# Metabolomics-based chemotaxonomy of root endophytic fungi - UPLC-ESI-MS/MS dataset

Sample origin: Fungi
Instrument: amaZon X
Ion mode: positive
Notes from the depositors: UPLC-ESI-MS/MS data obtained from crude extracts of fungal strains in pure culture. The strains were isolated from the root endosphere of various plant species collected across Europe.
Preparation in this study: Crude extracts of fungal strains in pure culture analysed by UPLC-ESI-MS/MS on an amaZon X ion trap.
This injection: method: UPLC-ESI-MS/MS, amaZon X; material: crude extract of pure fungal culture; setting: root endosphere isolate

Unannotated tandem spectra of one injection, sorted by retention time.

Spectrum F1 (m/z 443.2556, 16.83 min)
HIGH (> 20 %): [162.9906, 217.1803, 245.1151, 261.0594, 271.1037, 287.1512, 304.1490, 311.2736, 315.1737, 316.1348, 317.0902, 323.0938, 341.2383, 353.1158, 381.1861, 382.2784, 383.2309, 385.2411, 395.2754, 397.3278, 399.1400, 400.2668, 423.2789, 424.3772, 425.1899, 425.4622, 426.3766, 427.1512, 441.3281]
MID (5–20 %): [177.1070, 195.1078, 324.2483, 342.9882, 387.1500, 396.2990, 418.0847]

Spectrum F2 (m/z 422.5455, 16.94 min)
HIGH (> 20 %): [336.2359, 337.2679]
MID (5–20 %): [134.1039, 148.0841, 195.1037, 296.2028, 321.1201, 322.2222, 338.2415, 350.2980, 351.3247, 377.2462]
LOW (≤ 5 %): [162.1532, 323.1897, 364.2968, 364.9734, 375.1330, 378.2306]

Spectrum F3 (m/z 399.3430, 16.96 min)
HIGH (> 20 %): [146.9781, 199.0573, 216.9893, 296.2943, 299.0877, 300.1104, 309.2921, 311.2463, 379.2595]
MID (5–20 %): [126.0625, 134.1469, 135.1157, 158.9744, 203.0249, 240.1471, 242.0843, 252.1469, 253.1310, 268.1061, 283.2705, 286.0494, 298.1901, 299.1703, 317.2394, 327.2406, 331.0531, 341.1131, 351.2623, 353.0970, 357.1068, 380.1611, 380.3596, 381.1240, 382.2220, 383.2714, 397.2954]

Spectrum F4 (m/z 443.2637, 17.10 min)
HIGH (> 20 %): [197.0742, 261.0741, 271.0558, 298.2038, 311.2087, 315.0179, 357.1156, 367.2793, 371.3069, 379.2751, 385.3360, 398.2400, 399.2864, 407.2276, 423.3475, 424.2905, 425.3105, 427.1942, 441.3512]
MID (5–20 %): [163.1719, 221.0846, 246.0389, 255.1033, 257.2092, 262.0595, 282.3344, 309.2734, 315.2004, 366.3969, 373.1357, 381.1463, 382.3308, 383.2551, 384.2650, 423.1434, 426.2678]

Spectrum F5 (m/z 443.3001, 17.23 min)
HIGH (> 20 %): [261.1436, 271.1531, 275.0007, 297.0530, 302.1360, 311.3032, 367.3286, 371.1792, 373.2287, 385.2269, 386.2746, 396.1072, 397.1844, 399.1503, 415.2144, 424.1634, 425.2230, 427.2399, 441.2630, 441.4472]
MID (5–20 %): [215.1496, 260.8904, 272.0697, 285.0485, 306.9581, 315.2392, 325.0741, 329.1460, 336.2406, 381.2215, 383.2477, 384.2939, 399.9658, 403.3483, 407.7805, 425.7423]

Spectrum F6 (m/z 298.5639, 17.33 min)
HIGH (> 20 %): [160.9906, 186.0220, 253.0923, 282.3031]
MID (5–20 %): [163.1158, 254.2698, 272.1769]

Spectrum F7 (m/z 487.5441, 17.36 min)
HIGH (> 20 %): [175.0655, 189.0094, 264.1200, 305.0958, 315.1049, 367.2300, 429.2695, 431.2577, 441.2614, 444.3401, 456.3447, 469.3150, 471.2651, 485.2624]
MID (5–20 %): [163.0001, 202.9852, 215.0656, 231.0654, 259.1784, 287.1134, 306.0726, 311.2739, 314.7507, 331.2252, 345.1809, 376.0463, 385.3736, 394.4282, 415.1821, 427.4146, 435.4609, 437.4721, 439.2391, 467.3748, 468.3769, 470.3629]

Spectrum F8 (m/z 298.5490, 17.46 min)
HIGH (> 20 %): [160.9594, 207.1322, 213.1466, 240.1782, 268.2897]
MID (5–20 %): [252.7677, 283.2369]

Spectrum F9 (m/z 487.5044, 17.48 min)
HIGH (> 20 %): [163.1586, 199.0722, 205.0547, 215.1670, 219.2038, 229.1443, 245.1385, 261.0656, 264.1293, 273.1400, 305.1124, 315.1203, 317.1774, 321.1491, 353.0861, 358.6779, 376.2754, 383.1427, 427.3788, 429.2755, 430.0670, 430.3970, 431.2339, 432.4911, 440.4315, 441.2982, 442.2786, 444.4915, 445.1747, 450.2399, 458.2719, 467.3000, 469.2802, 470.2600, 471.1565, 485.3046]

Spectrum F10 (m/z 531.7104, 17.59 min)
HIGH (> 20 %): [191.1661, 273.1679, 349.1159, 361.0815, 362.7906, 411.2100, 473.1473, 484.9524, 485.3172, 487.2390, 513.3071, 515.2925]
MID (5–20 %): [159.1729, 217.1055, 306.1037, 309.0766, 310.0845, 321.2538, 337.1117, 344.0764, 358.2379, 376.8679, 378.2095, 394.2961, 397.2976, 404.3952, 456.2625, 467.5535, 471.2779, 474.4840, 483.3688, 489.1232, 495.4280, 497.2648, 512.6888, 513.1241]

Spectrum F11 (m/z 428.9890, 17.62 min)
HIGH (> 20 %): [309.2466, 311.2526, 371.1720]
MID (5–20 %): [147.0685, 301.0966, 310.2232, 324.3345, 372.3514, 406.7409, 407.1726, 407.6995, 408.1928, 409.2442, 411.2926]
LOW (≤ 5 %): [177.0018, 188.9729, 217.0880, 241.1112, 259.1049, 261.0984, 315.0601, 325.1766, 354.1868, 355.2989, 360.1993, 369.4031, 382.0254, 382.2367, 382.6675, 383.2729, 387.1472, 391.1123, 392.4248, 405.1475, 410.2832, 420.3042]

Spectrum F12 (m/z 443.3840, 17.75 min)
HIGH (> 20 %): [135.0753, 161.0862, 171.9508, 215.0503, 255.2128, 261.0625, 288.9651, 306.8152, 310.0984, 313.1750, 316.0533, 329.1192, 338.9821, 341.1592, 342.3029, 357.1990, 359.1796, 365.2936, 367.2474, 372.7093, 380.3344, 382.1149, 383.2966, 385.3391, 386.3965, 396.6941, 397.2924, 398.0822, 399.1436, 401.1035, 412.8031, 416.8401, 424.1995, 425.1692, 426.1366, 441.3139]

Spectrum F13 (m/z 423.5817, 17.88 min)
HIGH (> 20 %): [163.1014, 177.1794, 189.1070, 191.1427, 205.1698, 217.1829, 219.1830, 231.2085, 245.1370, 256.2320, 257.1473, 259.1421, 271.2278, 272.2834, 285.1705, 297.2249, 299.2621, 325.3315, 341.2276, 377.2466, 382.1681, 402.2582, 404.2108, 405.1035, 406.2726, 407.1419]
MID (5–20 %): [135.0894, 161.1314, 201.1241, 300.2442, 324.3030, 353.1793, 378.3412, 402.6867, 419.8385, 421.9110]

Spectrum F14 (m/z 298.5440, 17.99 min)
HIGH (> 20 %): [109.1148, 131.0527, 141.8339, 158.0843, 165.0219, 168.0213, 203.1779, 214.0224, 219.0527, 225.1783, 238.0844, 240.1162, 243.1469, 247.0530, 253.1479, 254.1467, 254.7717, 255.2718, 256.1802, 261.0535, 268.2627, 278.1218, 279.9102, 280.1030, 280.2779, 280.8344]

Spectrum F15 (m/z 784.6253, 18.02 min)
HIGH (> 20 %): [411.2252, 597.3455, 598.4526, 601.5024, 697.9572, 701.0530, 721.3348, 721.5114, 722.4276, 739.1578, 739.4077, 740.6962, 749.3832, 763.0892, 773.7139, 778.6027, 779.1387, 779.5305, 780.4052, 781.5647]
MID (5–20 %): [262.1437, 455.1153, 499.1587, 502.1179, 522.2638, 577.4022, 708.6370, 733.3368, 734.2448, 750.0543, 762.5323, 763.9543, 764.1747, 765.1260, 767.4327, 780.5547]

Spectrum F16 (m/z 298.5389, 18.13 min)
HIGH (> 20 %): [111.0217, 154.0534, 159.1469, 175.0219, 180.0497, 183.1157, 251.9951, 253.1468, 268.9914, 271.3033, 279.1587, 279.9084, 296.2954]
MID (5–20 %): [117.0839, 123.0843, 189.2094, 192.9906, 197.8247, 223.1339, 226.9283, 228.0569, 231.0834, 247.1379, 251.7719, 255.0216, 263.0527, 280.2047, 281.1248, 281.2735, 282.1152]

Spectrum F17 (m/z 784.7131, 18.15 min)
HIGH (> 20 %): [262.0388, 479.0292, 484.5420, 499.1988, 523.2378, 541.1150, 596.1671, 679.2422, 685.1157, 694.9619, 697.3719, 699.3023, 704.5117, 722.4323, 723.4634, 724.1572, 733.8970, 736.0854, 739.3033, 739.7324, 740.2133, 742.3888, 746.7907, 748.2620, 749.2103, 762.7440, 764.2762, 765.2730, 765.6809, 767.4106, 769.4604, 772.9774, 778.3563, 778.5356, 781.5785, 781.8456]

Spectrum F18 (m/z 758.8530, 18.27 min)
HIGH (> 20 %): [577.4836, 738.2345, 738.5247, 739.7935, 740.5145, 741.4568]
MID (5–20 %): [422.0075, 468.3345, 471.2428, 472.1474, 474.0408, 483.2409, 502.7901, 503.1442, 576.3203, 588.2094, 611.8669, 638.1715, 640.3063, 645.4658, 668.2308, 695.3087, 711.5250, 712.3101, 713.3159, 717.3549, 721.3990, 722.7762, 733.5530, 735.8372, 737.4237, 737.8965, 739.0298, 739.3704, 748.2092, 749.6156]

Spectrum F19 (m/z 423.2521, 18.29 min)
HIGH (> 20 %): [161.1229, 195.1388, 205.1372, 217.2644, 231.0573, 250.1344, 271.1642, 281.0530, 285.1434, 299.1244, 314.1156, 319.2956, 322.8971, 341.1472, 342.1366, 343.1935, 345.0552, 350.3804, 353.2428, 358.6800, 365.3387, 377.2925, 382.6768, 393.7776, 398.9660, 399.7280, 401.1702, 402.3590, 402.8390, 404.6924, 405.2714, 406.2554, 407.2334, 412.0266, 415.1744, 420.8654]

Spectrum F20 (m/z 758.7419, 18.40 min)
HIGH (> 20 %): [403.0843, 429.0155, 477.3909, 540.1204, 551.1835, 556.9625, 576.5316, 590.2410, 606.3969, 621.2407, 648.9907, 656.7094, 675.1158, 690.2094, 697.1783, 699.7675, 700.1120, 706.8345, 710.0246, 711.3257, 711.7079, 714.0049, 714.6603, 715.5576, 720.3657, 728.6534, 734.4739, 735.1060, 736.8654, 738.4959, 739.4193, 739.5713, 740.2014, 740.5308, 741.2410, 750.5905]

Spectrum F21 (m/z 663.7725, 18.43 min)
HIGH (> 20 %): [543.3402, 544.3664, 551.2572, 607.3112]
MID (5–20 %): [336.2045, 495.2401, 545.3788, 549.2505, 552.2823, 608.2401, 647.2338]
LOW (≤ 5 %): [337.0867, 354.1385, 449.1233, 450.2375, 451.2413, 455.1850, 496.2376, 499.1542, 550.2563, 553.6692, 583.2060, 587.1198, 603.4196, 604.6134, 607.9114, 609.2037, 614.3082, 615.5536, 632.0646, 644.4308, 646.0837, 646.2650, 648.2776, 650.1631]

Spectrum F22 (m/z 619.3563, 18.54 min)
HIGH (> 20 %): [499.3169]
MID (5–20 %): [500.2796, 539.3353]
LOW (≤ 5 %): [194.9281, 330.8818, 334.1241, 336.0637, 491.0311, 496.5469, 500.4464, 501.2419, 515.3530, 519.5178, 519.7137, 540.3591, 541.2106, 560.0507, 571.6195, 572.5427, 573.6798, 574.4764, 578.2007, 580.1179, 582.1782, 584.0531, 596.1761, 598.0461, 600.4599, 603.6449]

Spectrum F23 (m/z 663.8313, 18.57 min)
HIGH (> 20 %): [543.3022, 549.2362, 551.2688, 552.2582, 607.2725]
MID (5–20 %): [336.0309, 495.2442, 496.1206, 544.3408, 544.4875, 545.3435, 553.2814, 606.9127, 608.3182, 617.5137, 640.5170, 642.5518, 642.8020, 644.3901, 647.3596, 651.1325, 656.2371, 662.2171]
LOW (≤ 5 %): [303.0219, 443.8346, 550.1987, 563.7538, 564.6903, 586.2424, 593.5562, 616.4926, 643.6769, 645.4224, 648.1199, 649.0912, 654.7895]

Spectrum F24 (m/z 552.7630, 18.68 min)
HIGH (> 20 %): [361.8597]
MID (5–20 %): [362.8257, 453.2020, 455.1835, 473.2637, 473.7429, 489.7053, 490.1225, 491.0050, 491.5749, 491.9241, 492.2666, 492.7402, 493.0156, 493.2566, 493.9957, 494.5662, 494.9322, 495.1804, 495.8958, 496.5846, 498.9535, 502.1446, 504.8187, 506.1020, 506.9227, 516.0592, 522.2119, 522.9536, 523.2450, 523.4757, 524.0204, 534.3654, 536.1581, 537.2401, 539.0850]

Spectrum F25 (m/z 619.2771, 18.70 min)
HIGH (> 20 %): [499.3189]
MID (5–20 %): [318.6534, 334.1218, 393.1279, 482.0850, 500.3098, 521.5700, 539.2439, 540.2572, 560.4300, 568.0845, 573.5259, 574.5547, 576.9438, 588.6475, 595.3534, 599.4512, 600.9299, 601.3373]
LOW (≤ 5 %): [336.1341, 360.2116, 363.2664, 367.8980, 541.0195, 558.5619, 571.4124, 572.4968, 572.9001, 575.9042, 584.5739, 589.1465, 591.7587, 597.1157, 602.0583, 602.3589, 616.7642]

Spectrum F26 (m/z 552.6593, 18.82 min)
HIGH (> 20 %): [361.8496, 490.9251, 492.8558, 523.2750]
MID (5–20 %): [171.9538, 359.8252, 362.7656, 453.3542, 489.5512, 491.3409, 491.8434, 492.0665, 492.3944, 493.2545, 493.4986, 493.8062, 495.1344, 496.0768, 496.7246, 498.0779, 501.4827, 501.9666, 505.7812, 506.0282, 507.0530, 508.2609, 521.1443, 522.4055, 523.5753, 524.0784, 531.2194, 533.1688, 533.9851, 534.2709, 535.0719, 537.5356]

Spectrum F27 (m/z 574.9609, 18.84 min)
HIGH (> 20 %): [455.3254, 455.5302, 456.3076, 490.0219, 495.2657, 497.1173, 511.2868, 514.7975, 527.7108, 528.0201, 528.4772, 532.0558, 533.0609, 533.9974, 534.5554, 534.8814, 536.1003, 545.2445, 549.2769, 553.7935, 557.0337, 563.9281]
MID (5–20 %): [342.8972, 363.9595, 458.0656, 475.7717, 514.4044, 523.5278, 528.7499, 533.2708, 536.9099, 539.4590, 541.4600, 551.1158, 552.4546, 556.2090]

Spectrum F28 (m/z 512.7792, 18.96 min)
HIGH (> 20 %): [420.7718, 438.7407, 455.2924, 465.7363, 470.2427, 473.2760, 483.2130, 485.2104, 485.7331, 486.1104, 486.5037, 487.1937, 487.5384, 488.4270, 488.9069, 489.3824, 489.7861, 490.0702, 491.1659, 491.4637, 492.4999, 492.7609, 493.3724, 494.3604, 495.0299, 495.6032, 495.8434, 503.1592, 504.2216, 504.6647, 505.9712, 506.4807, 507.1348, 507.9644, 509.4893, 511.2153]

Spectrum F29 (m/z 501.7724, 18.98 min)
HIGH (> 20 %): [271.0845, 350.9280, 365.8030, 380.1260, 383.0844, 408.0023, 409.1475, 413.0218, 420.0254, 420.9891, 425.9919, 435.9995, 439.0738, 441.1659, 454.8219, 455.0822, 456.1180, 456.7679, 472.2935, 472.8906, 473.0994, 473.9565, 474.6657, 475.0876, 475.7597, 477.7868, 480.2179, 481.1417, 481.5881, 482.1617, 482.7477, 483.8694, 486.0504, 492.1525, 492.8820, 499.8936]

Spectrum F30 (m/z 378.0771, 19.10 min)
HIGH (> 20 %): [142.1021, 145.0919, 157.1053, 159.1526, 171.0591, 197.1515, 199.0699, 200.9346, 209.0557, 211.0616, 213.1269, 237.1935, 239.1181, 251.1332, 252.1513, 253.1407, 283.1325, 293.0897, 295.1296, 309.1693, 342.1626]
MID (5–20 %): [133.1283, 143.1024, 147.0532, 149.1156, 185.1078, 205.1660, 227.0926, 253.9592, 255.1856, 271.0970, 281.0856, 302.1783, 307.2267, 311.1783, 360.3655]

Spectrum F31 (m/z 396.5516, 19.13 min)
HIGH (> 20 %): [226.1189, 251.0757, 253.1987, 254.0674, 269.0980, 271.2404, 311.1530, 314.2884, 325.1351, 337.2621, 338.2000, 363.2902, 377.2232, 378.3648, 379.2690, 381.3395]
MID (5–20 %): [145.0743, 159.0152, 173.1391, 184.1495, 211.2253, 214.0536, 219.0844, 228.2090, 228.9349, 229.1550, 237.0660, 244.1161, 310.2675, 326.2747, 333.0532, 335.0967, 343.0847, 364.2321, 372.2242, 379.9004]

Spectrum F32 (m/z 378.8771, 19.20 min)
HIGH (> 20 %): [118.9609, 156.9982, 159.1677, 171.0604, 179.1551, 185.2021, 199.2292, 200.1409, 201.0671, 203.0529, 213.0803, 225.1734, 231.2879, 252.1267, 253.0757, 253.2932, 293.1774, 295.1544, 309.1309, 309.3023, 332.0450, 365.3040]
MID (5–20 %): [146.0491, 158.0018, 159.8049, 160.0567, 223.1552, 241.1530, 254.1902, 271.1154, 306.1645, 307.2050, 310.3616, 323.2732, 334.1031, 361.1776]

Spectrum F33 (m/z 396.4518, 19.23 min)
HIGH (> 20 %): [155.0729, 187.1977, 196.1156, 200.0874, 211.0204, 217.1938, 229.0452, 240.9008, 253.1269, 254.2252, 255.3181, 270.3182, 271.1300, 280.2409, 313.1323, 325.2474, 336.8699, 337.1587, 363.2647, 377.0263, 379.3476, 380.3031]
MID (5–20 %): [176.0843, 199.1181, 209.1157, 223.0218, 239.1156, 244.1782, 259.1155, 267.0225, 294.1469, 309.9551, 311.0920, 349.0842, 366.6784, 377.2403]

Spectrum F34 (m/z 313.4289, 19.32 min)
HIGH (> 20 %): [109.0179, 228.0529, 233.0221, 237.1083, 257.2133, 267.2093, 277.1965, 285.7092, 293.1155, 296.1257, 309.9594]
MID (5–20 %): [111.1138, 115.0843, 130.8968, 144.9571, 187.1152, 196.1775, 205.1470, 212.0530, 214.9275, 229.0838, 239.0833, 239.7780, 253.2095, 254.1792, 279.2396, 285.2702, 286.3029, 289.7722, 311.3032]
LOW (≤ 5 %): [297.2666]

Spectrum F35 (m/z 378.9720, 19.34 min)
HIGH (> 20 %): [135.1515, 149.0877, 157.1729, 159.0779, 171.0746, 197.1997, 199.1083, 241.1341, 251.1528, 253.1439, 254.1779, 295.2227, 309.1542, 333.9874]
MID (5–20 %): [123.0888, 145.0028, 173.0380, 185.0719, 202.2115, 209.1156, 214.0530, 225.1020, 245.1820, 249.9303, 255.1157, 265.1791, 269.1543, 293.1167, 294.1865, 294.9307, 297.1246, 317.1780, 323.3322, 334.2311, 337.1163, 361.0845]
